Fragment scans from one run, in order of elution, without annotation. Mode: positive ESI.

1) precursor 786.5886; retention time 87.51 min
strong (>30%): 184.0280
medium (5-30%): 392.4556 459.2459 726.5332 727.5553 728.7966 768.6881 769.7346 777.7236
weak (<5%): 485.4850 502.4464 522.5345 645.8931 669.9598 714.6460 743.5742 751.4771 767.6616

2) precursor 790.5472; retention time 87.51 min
strong (>30%): 184.0704
medium (5-30%): 185.0741 186.0746
weak (<5%): 124.9983 128.1053 133.0846 146.9795 205.9626

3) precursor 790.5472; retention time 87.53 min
strong (>30%): 184.0352 591.5398 605.7419 649.6174 731.6042 772.7313 773.5789
medium (5-30%): 425.3310 550.7403 590.9076 663.7817 671.4424 677.0414 694.7797 716.4875 730.4386 747.5428 760.7947

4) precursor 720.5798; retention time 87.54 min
strong (>30%): 183.9823
medium (5-30%): 660.4857 661.9633 684.6252 702.6068 703.4840
weak (<5%): 183.1313 185.0179 424.3686 579.5837 580.5550 593.5601 594.4931 635.3344 659.7385 662.8197 701.7499 710.9828

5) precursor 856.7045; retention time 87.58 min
strong (>30%): 184.0235
medium (5-30%): 796.6948 797.6425 838.6256
weak (<5%): 184.8931 573.2133 574.6610 599.6378 600.5444 601.5040 769.5597 777.0323 839.6366

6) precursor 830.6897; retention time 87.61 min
strong (>30%): 184.0132
medium (5-30%): 812.7513 813.6870
weak (<5%): 184.9333 602.5183 647.7825 770.7050 771.6283 786.5330 789.9652

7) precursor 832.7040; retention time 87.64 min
strong (>30%): 184.0179
medium (5-30%): 745.5927
weak (<5%): 185.1768 355.1414 575.9808 594.6908 649.7030 744.7207 772.6097 773.7058 774.7627 788.2969 789.4712 814.7909 815.5262

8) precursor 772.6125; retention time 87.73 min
strong (>30%): 184.0626
medium (5-30%): 589.4856 631.6488 674.7609 696.8174 711.1619 713.3301 729.5406 734.6707 754.7212 755.5778
weak (<5%): 353.2301 516.4380 558.4476 667.5336 668.4452 720.8781 765.2675

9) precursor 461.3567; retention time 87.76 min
strong (>30%): 149.0210 222.9730
medium (5-30%): 95.0842 109.0995 137.9981 179.0239 223.9749 224.9757
weak (<5%): 106.8664 121.0377 123.1148 149.8220 161.9974 180.0048 205.9655 207.9681 407.1134 459.1866

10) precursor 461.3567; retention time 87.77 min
strong (>30%): 303.2378 401.1639 403.2956 443.4359 444.3545
medium (5-30%): 155.1610 253.2867 289.2345 329.3804 384.2966 387.2625 402.1680 415.3905 417.2487 425.3692 426.4140 453.0015 459.3008

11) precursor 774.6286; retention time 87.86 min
strong (>30%): 183.9946
medium (5-30%): 731.6874 756.7067 765.2209
weak (<5%): 506.5890 510.2711 512.4922 702.8236 714.6385 716.5005 717.1868 744.5073 746.9142 755.9012 757.6843

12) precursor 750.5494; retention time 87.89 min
strong (>30%): 184.0706
medium (5-30%): 185.0741 186.0750 398.9897 399.9909 400.9911
weak (<5%): 316.9008 361.2683 387.2849

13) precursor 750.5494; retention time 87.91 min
strong (>30%): 184.1387 364.3123 387.4585 390.3981 690.1287 692.1709 732.5105
medium (5-30%): 185.1219 361.3953 626.6500 627.7625 663.4952 669.2421 693.0121 706.5526 707.7008 720.6917 733.5979

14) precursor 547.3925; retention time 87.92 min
strong (>30%): 305.1339
medium (5-30%): 133.0840 193.0103 263.0156
weak (<5%): 100.1109 121.0634 209.1134 264.9824 291.2248 292.2329 467.2151

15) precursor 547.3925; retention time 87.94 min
strong (>30%): 305.1190 435.2208 530.4023
medium (5-30%): 323.1392 417.2952 487.2209 489.1928 529.4413
weak (<5%): 361.2918 416.6609 433.8197 488.2491 503.1161 511.3864 538.6014

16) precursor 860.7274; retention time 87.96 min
strong (>30%): 184.0151 185.0799 842.8608
medium (5-30%): 186.0875 478.5594 589.5823 601.6535 701.1537 714.6669 748.7013 772.7393 773.6781 800.7411 801.9188 802.8805 824.9781 825.9343 843.6606

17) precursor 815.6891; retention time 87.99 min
strong (>30%): 184.0627 755.5229 756.6415 797.6431 798.5902
medium (5-30%): 223.1413 489.2579 559.5850 577.6006 589.5486 594.1899 657.7316 711.4230 753.8169 757.2950 772.4653 773.3455 806.3989

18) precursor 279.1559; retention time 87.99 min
strong (>30%): 149.0213 219.0370
medium (5-30%): 95.0844 109.1001 121.0990 123.0786 123.1152 135.1160 137.0941 205.9722 206.9716 218.9056 222.9729 224.9750 236.9976 243.2063 261.1627 261.2149

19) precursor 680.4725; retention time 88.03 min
strong (>30%): 620.3297 624.4264 662.3960 663.4745
medium (5-30%): 421.2754 424.4655 550.2368 584.2790 595.0792 606.8646 617.4969 622.3520 623.3760 636.1147 636.9425 644.4111 652.8578 664.5001

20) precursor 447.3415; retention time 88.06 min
strong (>30%): 149.0212
medium (5-30%): 222.9721 264.9801
weak (<5%): 146.0864 164.1978 167.0627 224.9752 266.0030 365.1454 434.3129

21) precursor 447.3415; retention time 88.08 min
strong (>30%): 141.0650 289.0536 307.1154
medium (5-30%): 85.1147 387.0470 389.0322 429.3230 430.1399
weak (<5%): 148.9789 179.0729 405.2927 431.0545

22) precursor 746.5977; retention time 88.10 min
strong (>30%): 184.0185 605.5854
medium (5-30%): 547.4606 703.6086 728.1605 729.6384
weak (<5%): 661.4871 686.2018 728.9296 737.7031

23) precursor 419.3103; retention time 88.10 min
strong (>30%): 149.0213 360.8352
medium (5-30%): 117.0681 123.1164 135.0787 222.9716 275.9706 318.9636 359.0464 361.0107 361.1678 377.0510 411.2564
weak (<5%): 93.9692 100.9564 130.0472 325.1086 416.7280

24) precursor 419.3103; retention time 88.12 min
strong (>30%): 127.1222 275.1125 293.1483 401.3525
medium (5-30%): 149.0742 359.1428 360.1756 361.1833 402.3218
weak (<5%): 71.0934 167.0994 179.1232 261.1956 274.0353 289.1825 331.3325 378.1832 387.3210

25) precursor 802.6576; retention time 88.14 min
strong (>30%): 183.9749
medium (5-30%): 661.6846 742.7579 743.5228 744.8901 759.5435 784.6891 785.5156
weak (<5%): 184.9785 472.4308 529.3579 537.4974 545.3368 546.5377 615.7019 671.6454 718.2043 771.3175

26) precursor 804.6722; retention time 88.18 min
strong (>30%): 183.9912
medium (5-30%): 185.0980 537.5777 591.4116 617.0096 621.4808 663.5574 680.7004 744.6914 745.5256 762.6364 786.5341 787.4678
weak (<5%): 395.0840 580.5212 741.6542 788.2400 790.6484

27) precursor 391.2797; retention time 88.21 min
strong (>30%): 148.9742 279.1102
medium (5-30%): 113.1091 167.0800 261.0998 331.1479 373.2247 391.2826
weak (<5%): 347.3147 349.1927 374.2093

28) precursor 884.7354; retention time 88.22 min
strong (>30%): 183.9892
medium (5-30%): 825.7369 866.5031 867.5839
weak (<5%): 478.3140 616.6218 701.8687 781.4586 790.2219 799.8776 824.5005 826.9927 876.3846

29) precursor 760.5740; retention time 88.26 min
strong (>30%): 183.9707
medium (5-30%): 742.4535 743.5339
weak (<5%): 281.0283 283.0983 505.1695 547.3836 619.6463 699.9896 700.7975 701.8595 702.9137

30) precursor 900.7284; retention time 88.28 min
strong (>30%): 183.9631 601.4979 603.6387 841.7168 842.5421 882.9202 883.8899
medium (5-30%): 185.0651 577.7247 619.4827 621.5656 776.7491 789.4441 814.9633 865.6592 868.3033 882.0333 884.5348

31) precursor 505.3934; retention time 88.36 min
strong (>30%): 445.2220 487.3793 488.3144 497.2021
medium (5-30%): 311.1054 388.1721 392.3064 417.3011 433.3716 446.0574 447.1139 462.2639 463.0896 469.3561 473.4573 476.0508 482.9781 490.1763

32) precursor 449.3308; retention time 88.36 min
strong (>30%): 137.9991 179.0250 224.9755 264.9810 266.0031 266.9833 304.9395
medium (5-30%): 109.0997 123.1152 149.0220 184.1434 197.0358 205.9574 206.9652 223.9858 332.8242 348.7107 418.5088

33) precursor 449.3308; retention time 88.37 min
strong (>30%): 389.1673 391.1129 431.2935
medium (5-30%): 142.1114 179.0587 290.2090 291.1584 339.3399 351.2832 369.3409 390.0768 405.2459 407.2082 413.2860 419.2271 432.3150 440.6857
weak (<5%): 375.2013

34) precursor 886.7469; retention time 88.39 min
strong (>30%): 184.0649
medium (5-30%): 185.0936 282.8773 285.2615 504.3362 532.3152 780.7390 826.7461 827.7457 828.7433 844.9268 868.4640 869.2866
weak (<5%): 550.0676 614.4121 800.6256 801.4591 825.5272

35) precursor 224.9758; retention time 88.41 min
strong (>30%): 207.1526
medium (5-30%): 123.0953 165.0001 167.1325 168.0991 179.0877 181.1684 182.1532 184.0099 197.1585 208.0870
weak (<5%): 135.0377 150.9556 153.0550 161.1642 183.0769

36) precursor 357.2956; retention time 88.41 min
strong (>30%): 115.0375 287.0033
medium (5-30%): 95.0847 121.0991 124.9320 133.0470 135.1149 209.0753 224.9757 268.9868 273.9724 285.0025 296.9204 314.9223 315.0075 332.9346 339.2239 350.9420

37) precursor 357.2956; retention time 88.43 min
strong (>30%): 245.2297 339.2702
medium (5-30%): 115.0638 133.0095 175.8237 227.1695 257.1460 269.0716 283.2593 296.3293 297.1689 299.3471 311.2587 312.1668 313.9806 315.1866 316.1284 340.1150

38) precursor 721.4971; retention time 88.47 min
strong (>30%): 184.0585 703.2855
medium (5-30%): 185.0645 464.3968 465.3472 549.3398 594.4025 607.1244 633.5662 636.1184 647.6661 658.6617 660.7091 661.4700 663.0575 680.2770 685.4686 704.3175

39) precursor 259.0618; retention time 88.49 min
strong (>30%): 199.1739 217.2085 231.1410 240.1875 241.1285 242.0555
medium (5-30%): 90.0901 143.1171 147.0832 156.9267 159.1047 163.1863 201.1447 203.1749 213.0575 215.1495 222.1854 244.2621

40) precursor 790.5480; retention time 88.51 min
strong (>30%): 184.0704
medium (5-30%): 128.1053 133.0839 185.0735 186.0747 649.5099
weak (<5%): 124.9973 146.9797 205.9609 607.4902 731.4797

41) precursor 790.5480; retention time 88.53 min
strong (>30%): 184.1264 591.4580 605.6121 649.4028 731.6617 772.4391 773.2671
medium (5-30%): 353.1541 377.2769 399.4296 456.2628 476.2124 534.6738 646.5785 663.7229 742.9170 747.5765 773.9032

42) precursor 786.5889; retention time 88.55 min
strong (>30%): 183.9904
medium (5-30%): 653.3391 660.1530 727.5500 728.7170 768.7684
weak (<5%): 473.8607 507.2156 522.5149 535.5128 560.4189 620.0027 648.3241 712.2664 724.4202 726.6244 769.6152 778.1023

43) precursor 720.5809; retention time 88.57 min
strong (>30%): 183.9926
medium (5-30%): 579.5995 594.5214 635.3090 660.3757 661.9504 702.4158
weak (<5%): 464.1022 502.3433 535.4296 537.6687 616.5977 621.9543 638.2687 662.7159 685.1156 703.6879 711.6779

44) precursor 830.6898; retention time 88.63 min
strong (>30%): 184.0256
medium (5-30%): 770.7136 771.5802 812.4175
weak (<5%): 185.0050 522.8582 574.8594 689.6583 730.1992 743.9716 800.2515 813.3835 816.4630 820.4016

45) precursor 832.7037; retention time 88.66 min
strong (>30%): 184.0543
medium (5-30%): 185.0054 814.6984
weak (<5%): 186.0560 355.1557 561.5488 575.1001 619.7738 758.9512 772.6362 815.5872

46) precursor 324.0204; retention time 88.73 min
strong (>30%): 263.9626 264.9028
medium (5-30%): 266.0780 305.2131 306.2400 307.1339
weak (<5%): 180.0678 252.1737 268.0949 289.2396

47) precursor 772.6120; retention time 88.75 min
strong (>30%): 184.0029
medium (5-30%): 504.4373 712.5563 713.6648 729.6356 754.6569
weak (<5%): 377.2806 396.0220 490.4189 572.6007 616.3980 632.4697 684.6257 726.2015 730.8324 736.6860 755.3920 763.7916

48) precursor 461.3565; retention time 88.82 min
strong (>30%): 289.1599 401.1559 403.1769 443.2378 444.3037
medium (5-30%): 99.1313 141.1241 155.1099 303.1896 307.1383 321.2558 376.2458 379.0885 405.2137 417.3406 425.3028 452.3425 452.9557

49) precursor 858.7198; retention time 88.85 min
strong (>30%): 183.9989
medium (5-30%): 841.5092
weak (<5%): 185.1049 798.8224 799.7000 801.0123 840.5260

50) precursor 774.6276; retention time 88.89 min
strong (>30%): 184.0672
medium (5-30%): 633.6889 728.7367 731.6091 756.5233 757.5863
weak (<5%): 184.8192 586.5165 625.4778 663.6406 689.5685 699.4723 701.5642 714.4349 724.8013 732.7587 739.8236 744.3853

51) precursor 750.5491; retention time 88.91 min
strong (>30%): 184.0705
medium (5-30%): 185.0740 186.0750 387.2838 398.9895 399.9902 400.9912
weak (<5%): 124.9978 315.8976 316.8990 361.2693

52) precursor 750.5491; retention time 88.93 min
strong (>30%): 184.0112 361.2039 364.3270 390.2466 691.8868 707.6860 732.4730
medium (5-30%): 184.9789 387.3975 466.4785 484.5338 565.5420 591.9551 647.6808 690.4027 692.8346 714.3390 733.4886

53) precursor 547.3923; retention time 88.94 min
strong (>30%): 305.1339
medium (5-30%): 133.0842 193.0099 263.0146
weak (<5%): 109.1001 120.9940 121.0629 121.0996 137.9985 165.0886 179.0241 205.9619 207.9621 247.2004 292.2319 467.2133

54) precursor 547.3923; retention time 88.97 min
strong (>30%): 305.0938 435.3229 530.3823
medium (5-30%): 323.1225 417.1965 434.7036 487.2417 489.3528 529.4070
weak (<5%): 192.9959 379.1906 462.3598 485.0612 488.2995 503.5468 511.3883 531.5015 538.7162

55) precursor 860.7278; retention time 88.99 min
strong (>30%): 184.0106 185.0276 802.0331
medium (5-30%): 186.0348 540.5458 578.3391 604.2734 653.4969 673.8940 675.6527 773.5031 800.7819 802.8615 817.6722 824.3932 835.2838 842.4791 843.4535

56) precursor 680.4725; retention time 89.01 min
strong (>30%): 662.5127 663.4613
medium (5-30%): 325.2766 452.2635 545.8143 557.1412 584.4117 595.1417 619.7791 620.5021 621.9642 622.7560 624.4954 626.7838 637.7250 644.4675 648.2297 671.6301

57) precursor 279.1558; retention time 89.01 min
strong (>30%): 95.0844 109.0997 149.0211 205.9693 219.0366
medium (5-30%): 116.9668 121.0995 123.0786 123.1150 135.1154 201.0432 206.9711 207.9669 218.9030 222.9736 236.9991 261.1614 261.2154

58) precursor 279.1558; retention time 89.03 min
strong (>30%): 166.9836 204.9384 219.0015 234.2239 251.2568 261.1923
medium (5-30%): 117.0838 123.0656 127.0647 149.0741 175.1036 207.1734 233.1347 236.1190 237.0989 244.0956 259.3084 262.1848

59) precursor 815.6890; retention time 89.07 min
strong (>30%): 183.9249 815.6997
medium (5-30%): 559.3040 754.9302 755.6597 756.6079 757.4689 797.5709 798.6007
weak (<5%): 184.9688 521.3567 545.8507 560.5123 573.5530 627.6237 753.9639 772.7753 773.7312

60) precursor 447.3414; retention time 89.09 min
strong (>30%): 149.0212
weak (<5%): 96.8770 110.0067 167.0293 171.0632 207.9691 210.0467 212.0997 221.9535 222.9732 254.8720 266.0007 269.9590 270.0315 302.9375 331.0689 402.2750

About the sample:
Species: Homo sapiens
Instrument: LTQ Orbitrap Velos
Treatment: pandemic H1N1 influenza virus (Cal04)
Method: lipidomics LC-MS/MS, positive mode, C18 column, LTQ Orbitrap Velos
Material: cultured lung cells, lipid extract
Time: 24 h
Strain: Calu-3
Extract: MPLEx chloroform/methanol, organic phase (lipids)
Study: Human Calu-3 cell lipidome response to H1N1
Accession: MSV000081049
